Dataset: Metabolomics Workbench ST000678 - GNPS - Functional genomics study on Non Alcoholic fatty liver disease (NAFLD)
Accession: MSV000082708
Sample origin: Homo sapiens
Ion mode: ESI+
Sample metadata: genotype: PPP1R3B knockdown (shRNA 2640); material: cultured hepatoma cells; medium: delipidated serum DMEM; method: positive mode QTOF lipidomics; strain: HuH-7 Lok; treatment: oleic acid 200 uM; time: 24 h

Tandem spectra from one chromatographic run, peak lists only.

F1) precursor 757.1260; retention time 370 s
vs (50-100%): 184.0728. s (15-50%): 755.5384 754.5248. m (4-15%): 733.5554 754.5582 732.5612 185.0770 732.5353 575.5021. w (0-4%): 86.0984.

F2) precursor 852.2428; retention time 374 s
vs (50-100%): 852.2504. m (4-15%): 371.1003 355.0700 357.0643 356.0699 817.2151 373.0966 667.5662 431.0880 505.1014.

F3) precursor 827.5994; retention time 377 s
vs (50-100%): 628.5346 642.5519. s (15-50%): 184.0719 627.5339 599.4921. m (4-15%): 740.5134 391.3175 341.3038 740.5399 339.2854.

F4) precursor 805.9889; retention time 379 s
vs (50-100%): 747.5681. s (15-50%): 184.0724 785.5850 747.4910. m (4-15%): 623.5041 784.5897 746.5596 748.5715 650.5125 185.0767.

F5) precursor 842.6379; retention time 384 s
vs (50-100%): 784.5840. s (15-50%): 842.6328. m (4-15%): 184.0727.

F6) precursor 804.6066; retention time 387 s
vs (50-100%): 804.6056 746.5659. s (15-50%): 184.0733 649.5176. m (4-15%): 761.4493 625.5180. w (0-4%): 663.5286 457.2031.

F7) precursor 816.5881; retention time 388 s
vs (50-100%): 675.5324. s (15-50%): 631.5516. m (4-15%): 184.0722 630.5508 758.5696 629.5469. w (0-4%): 756.5440.

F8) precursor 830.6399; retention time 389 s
vs (50-100%): 772.5856 830.6443. s (15-50%): 184.0734. w (0-4%): 602.5240 734.5568 647.4951 602.5077.

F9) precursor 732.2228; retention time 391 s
vs (50-100%): 184.0728. m (4-15%): 185.0756. w (0-4%): 714.5944 124.9990.

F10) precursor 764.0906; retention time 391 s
vs (50-100%): 579.5336. s (15-50%): 623.4981 184.0726 185.0763. m (4-15%): 186.0778 578.5321 601.5239. w (0-4%): 625.5081 214.0909 721.4651.

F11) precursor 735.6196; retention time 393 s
vs (50-100%): 184.0732. s (15-50%): 185.0760. m (4-15%): 733.2261 125.0000. w (0-4%): 497.3429 86.0980.

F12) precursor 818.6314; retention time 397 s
vs (50-100%): 760.5820. s (15-50%): 818.6252. m (4-15%): 184.0732. w (0-4%): 677.5409.

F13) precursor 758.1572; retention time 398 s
vs (50-100%): 184.0728. m (4-15%): 185.0774 740.5941. w (0-4%): 615.5185.

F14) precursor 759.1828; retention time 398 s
vs (50-100%): 184.0736. m (4-15%): 185.0732 125.0056. w (0-4%): 757.1580 185.0906.

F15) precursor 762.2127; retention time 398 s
vs (50-100%): 184.0730. s (15-50%): 185.0759. m (4-15%): 186.0773 125.0000. w (0-4%): 760.1600 86.0982.

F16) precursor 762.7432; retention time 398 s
vs (50-100%): 184.0728 185.0757. s (15-50%): 186.0775. m (4-15%): 760.1584 125.0002. w (0-4%): 86.0981 498.3468 497.3416.

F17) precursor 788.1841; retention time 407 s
vs (50-100%): 184.0732. s (15-50%): 185.0763. m (4-15%): 186.0777 125.0002. w (0-4%): 786.0872 785.0837 86.0979.

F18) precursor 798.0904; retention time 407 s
vs (50-100%): 184.0728 787.6047. s (15-50%): 786.5978. m (4-15%): 798.0886 625.5170 750.5110 749.5051. w (0-4%): 626.5289 788.6097.

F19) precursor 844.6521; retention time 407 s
vs (50-100%): 786.5994. s (15-50%): 844.6505. m (4-15%): 184.0728.

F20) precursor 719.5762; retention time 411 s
vs (50-100%): 578.5198. m (4-15%): 577.5162 184.0719.

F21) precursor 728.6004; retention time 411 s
vs (50-100%): 710.5869. s (15-50%): 548.5370 728.6009 264.2652. m (4-15%): 530.5287 236.2344 566.5565 578.5303. w (0-4%): 532.5406 282.2766.

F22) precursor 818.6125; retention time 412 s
vs (50-100%): 677.5474. s (15-50%): 760.5804. w (0-4%): 391.3169 184.0709.

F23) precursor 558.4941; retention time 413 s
vs (50-100%): 523.4612. s (15-50%): 558.5015 286.2478 312.2598. m (4-15%): 541.4636 285.2384 287.2517 313.2647 311.2583 314.2772.

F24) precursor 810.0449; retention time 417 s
vs (50-100%): 184.0727. m (4-15%): 627.5297. w (0-4%): 808.0140.

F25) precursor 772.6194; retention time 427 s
vs (50-100%): 631.5555. s (15-50%): 184.0730 630.5505. m (4-15%): 629.5452.

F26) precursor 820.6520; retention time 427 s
vs (50-100%): 679.5634. s (15-50%): 762.5985. m (4-15%): 393.3352 184.0727.

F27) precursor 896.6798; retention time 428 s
vs (50-100%): 838.6241. s (15-50%): 813.6196 896.6825. m (4-15%): 184.0724.

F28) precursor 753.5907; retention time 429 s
vs (50-100%): 364.2936 363.2903 612.5441 390.2764 391.2812. m (4-15%): 487.2980 735.5447 486.3026 271.2446 272.2460.

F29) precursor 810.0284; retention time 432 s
vs (50-100%): 751.5234 788.6151 627.5292. s (15-50%): 184.0734 789.6270 605.5509. m (4-15%): 146.9799 668.5715 790.6004. w (0-4%): 669.5669.

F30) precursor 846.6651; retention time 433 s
vs (50-100%): 788.6150. s (15-50%): 846.6627. m (4-15%): 184.0731 705.5797.
